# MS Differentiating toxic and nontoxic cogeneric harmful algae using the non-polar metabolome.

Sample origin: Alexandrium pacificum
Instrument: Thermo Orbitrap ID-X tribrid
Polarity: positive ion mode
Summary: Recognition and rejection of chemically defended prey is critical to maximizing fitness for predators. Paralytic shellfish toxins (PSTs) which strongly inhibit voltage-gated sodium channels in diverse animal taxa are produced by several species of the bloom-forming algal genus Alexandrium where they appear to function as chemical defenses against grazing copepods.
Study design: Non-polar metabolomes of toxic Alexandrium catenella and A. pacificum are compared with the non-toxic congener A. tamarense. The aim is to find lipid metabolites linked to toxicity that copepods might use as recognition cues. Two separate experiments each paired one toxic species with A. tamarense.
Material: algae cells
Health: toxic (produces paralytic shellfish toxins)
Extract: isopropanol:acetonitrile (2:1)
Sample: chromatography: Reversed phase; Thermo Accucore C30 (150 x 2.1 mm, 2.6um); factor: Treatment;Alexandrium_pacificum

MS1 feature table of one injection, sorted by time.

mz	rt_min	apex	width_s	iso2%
958.771	5.99	2.7e6	4	23
888.693	5.99	1.6e6	5	15
893.648	5.99	7.1e5	5	18
660.556	6.01	1.7e6	5	9
629.550	6.04	2.6e6	5	10
351.253	6.04	1.3e6	4	-
912.693	6.06	7.0e5	6	-
966.739	6.07	2.9e6	6	22
982.771	6.07	9.5e5	6	-
642.546	6.07	7.9e5	7	10
943.663	6.07	1.2e6	6	23
614.514	6.08	9.7e5	5	12
1008.786	6.09	4.8e6	6	23
938.708	6.09	3.6e6	7	16
1022.802	6.09	3.0e6	6	25
769.607	6.10	1.5e6	5	14
747.625	6.11	1.4e6	4	13
792.683	6.11	1.1e6	4	17
902.708	6.12	9.3e5	4	13
615.496	6.12	6.8e5	6	-
568.566	6.13	4.4e6	4	7
610.541	6.13	1.6e6	6	9
1280.075	6.13	1.5e6	4	41
930.739	6.13	8.0e5	5	17
661.588	6.13	7.0e5	4	13
1006.713	6.14	7.2e5	4	25
1076.791	6.15	7.9e5	4	28
687.603	6.15	7.3e5	4	-
832.606	6.16	2.1e6	5	11
820.607	6.18	1.1e6	4	12
565.567	6.19	5.2e6	5	6
652.672	6.19	4.9e6	5	10
666.687	6.19	4.3e6	5	10
610.625	6.19	2.2e6	5	7
967.579	6.19	3.0e6	4	23
980.755	6.19	1.0e6	7	-
957.679	6.19	9.6e5	6	21
1054.684	6.19	9.0e5	6	31
1068.700	6.19	7.8e5	5	29
636.556	6.20	1.4e6	5	8
952.724	6.20	1.1e6	6	15
760.609	6.21	7.7e5	5	80
594.546	6.21	7.4e5	5	-
830.687	6.22	9.7e5	4	19
1060.818	6.28	1.1e6	4	28
784.666	6.28	8.2e5	6	16
990.739	6.29	9.5e5	5	28
1074.833	6.29	7.7e5	4	34
616.509	6.30	1.1e6	4	-
713.591	6.30	7.9e5	2	-
925.488	6.31	2.0e6	4	42
943.499	6.32	5.3e6	4	42
984.786	6.32	3.2e6	4	23
712.588	6.32	2.7e6	4	10
914.708	6.32	2.6e6	4	-
880.703	6.32	1.8e6	4	16
942.739	6.32	1.6e6	4	21
810.625	6.32	1.5e6	4	21
959.493	6.32	1.2e6	4	35
830.630	6.32	1.1e6	4	20
894.718	6.32	1.1e6	4	19
792.683	6.32	7.2e5	5	20
908.755	6.33	3.4e6	4	21
998.802	6.33	2.3e6	4	22
838.677	6.33	2.0e6	4	17
922.771	6.33	2.0e6	4	19
866.708	6.33	1.3e6	4	17
769.607	6.33	1.0e6	6	15
691.527	6.34	3.6e6	6	13
644.561	6.34	2.2e6	4	8
714.603	6.34	1.9e6	6	10
900.729	6.34	1.8e6	4	20
1010.802	6.34	1.2e6	4	26
940.724	6.34	9.4e5	5	-
906.718	6.35	8.1e5	4	-
1024.817	6.35	7.8e5	4	25
660.556	6.36	1.7e6	6	10
1008.786	6.36	1.4e6	5	-
938.708	6.36	1.3e6	5	-
1022.802	6.36	9.3e5	5	-
966.739	6.36	8.4e5	6	-
747.625	6.37	2.5e6	7	16
800.604	6.37	9.2e5	2	-
906.682	6.38	8.8e5	5	-
1034.802	6.38	7.4e5	7	-
906.661	6.40	3.0e6	4	19
883.585	6.40	1.5e6	4	26
842.687	6.40	9.7e5	5	-
976.760	6.40	8.7e5	5	29
1254.866	6.40	8.3e5	4	33
1166.787	6.40	8.0e5	4	34
672.593	6.41	1.9e6	4	8
866.630	6.41	1.9e6	3	14
948.708	6.41	7.5e5	4	22
479.392	6.41	7.0e5	43	-
1092.738	6.42	3.8e6	3	25
967.579	6.42	2.3e6	3	10
911.745	6.42	1.3e6	4	22
712.609	6.42	7.4e5	6	-
952.703	6.42	8.6e5	5	-
1046.744	6.42	6.8e5	18	37
788.661	6.42	6.8e5	3	-
857.648	6.43	9.7e5	3	12
880.724	6.43	8.6e5	4	22
832.241	6.44	3.7e6	4	42
697.586	6.44	2.9e6	4	10
720.662	6.44	1.7e6	4	-
762.709	6.44	1.5e6	4	16
852.692	6.44	1.5e6	4	23
854.630	6.44	1.4e6	5	21
746.677	6.44	1.2e6	3	-
1380.913	6.44	6.9e5	4	51
413.266	6.44	6.8e5	43	-
1160.003	6.45	4.8e6	3	32
723.601	6.45	1.8e6	4	13
878.708	6.45	1.0e6	4	-
788.724	6.45	8.8e5	4	-
964.724	6.45	7.9e5	9	-
701.619	6.46	4.9e6	4	15
551.503	6.46	1.7e6	4	-
1155.047	6.46	1.5e6	3	33
872.698	6.46	1.4e6	4	24
960.786	6.46	7.7e5	4	-
1120.886	6.46	6.9e5	4	-
890.708	6.47	1.9e6	4	17
920.698	6.47	7.6e5	9	-
680.583	6.47	6.8e5	4	-
1181.063	6.48	3.2e6	3	33
313.274	6.48	1.8e6	4	-
878.687	6.48	1.8e6	6	-
577.519	6.49	4.1e6	4	8
1207.078	6.49	3.8e6	3	37
922.714	6.49	2.3e6	9	-
916.724	6.49	1.1e6	3	-
946.713	6.49	1.1e6	17	-
864.693	6.49	1.1e6	9	-
1104.063	6.49	9.5e5	3	-
339.289	6.49	9.5e5	4	-
640.588	6.49	7.4e5	4	-
595.530	6.49	6.8e5	3	-
743.559	6.50	4.1e6	4	10
940.723	6.50	3.5e6	4	-
610.661	6.50	2.4e6	5	-
525.488	6.50	1.4e6	4	-
766.635	6.50	1.2e6	4	-
896.698	6.50	1.1e6	6	-
736.609	6.50	7.2e5	6	-
596.645	6.51	4.0e6	4	8
1010.802	6.51	1.4e6	5	-
542.514	6.51	1.2e6	4	-
1024.817	6.51	9.2e5	4	-
1338.081	6.51	7.2e5	4	41
638.572	6.52	3.3e6	4	-
648.593	6.52	1.9e6	4	10
535.556	6.52	1.6e6	4	-
903.563	6.52	1.1e6	5	25
790.656	6.52	9.5e5	4	46
643.527	6.52	9.3e5	4	-
838.677	6.52	8.9e5	3	-
1238.049	6.52	7.1e5	3	65
730.598	6.53	1.2e6	4	-
895.621	6.53	2.3e6	3	23
918.698	6.53	2.0e6	3	-
902.687	6.53	1.6e6	9	-
769.574	6.53	7.7e5	4	-
792.614	6.53	7.6e5	4	-
622.661	6.53	6.8e5	4	-
1254.866	6.54	4.1e6	4	35
662.572	6.54	4.0e6	3	8
856.703	6.54	8.1e5	4	-
876.672	6.55	1.7e6	10	-
1355.805	6.55	1.5e6	4	-
882.682	6.55	7.3e5	3	-
1116.771	6.56	2.4e6	4	30
826.713	6.56	2.0e6	4	14
840.671	6.56	1.6e6	5	-
973.509	6.56	1.5e6	4	34
1372.832	6.56	1.2e6	4	29
950.723	6.57	3.7e6	4	25
907.656	6.57	8.4e5	3	-
885.600	6.58	3.4e6	4	21
868.645	6.58	2.7e6	3	20
964.739	6.58	2.3e6	3	-
892.645	6.58	1.9e6	4	27
1356.809	6.58	1.2e6	5	22
852.672	6.58	8.6e5	4	-
726.640	6.59	1.4e6	4	15
675.604	6.59	1.4e6	4	-
701.619	6.59	1.0e6	4	-
854.687	6.59	7.6e5	4	-
804.614	6.60	3.5e6	3	21
944.755	6.60	2.6e6	3	15
856.645	6.60	1.6e6	3	-
921.679	6.60	1.6e6	4	17
703.564	6.60	1.5e6	4	11
942.739	6.60	1.4e6	8	-
972.729	6.60	1.2e6	10	-
1012.818	6.60	9.4e5	6	-
492.405	6.61	1.3e6	12	-
479.392	6.61	8.8e5	10	-
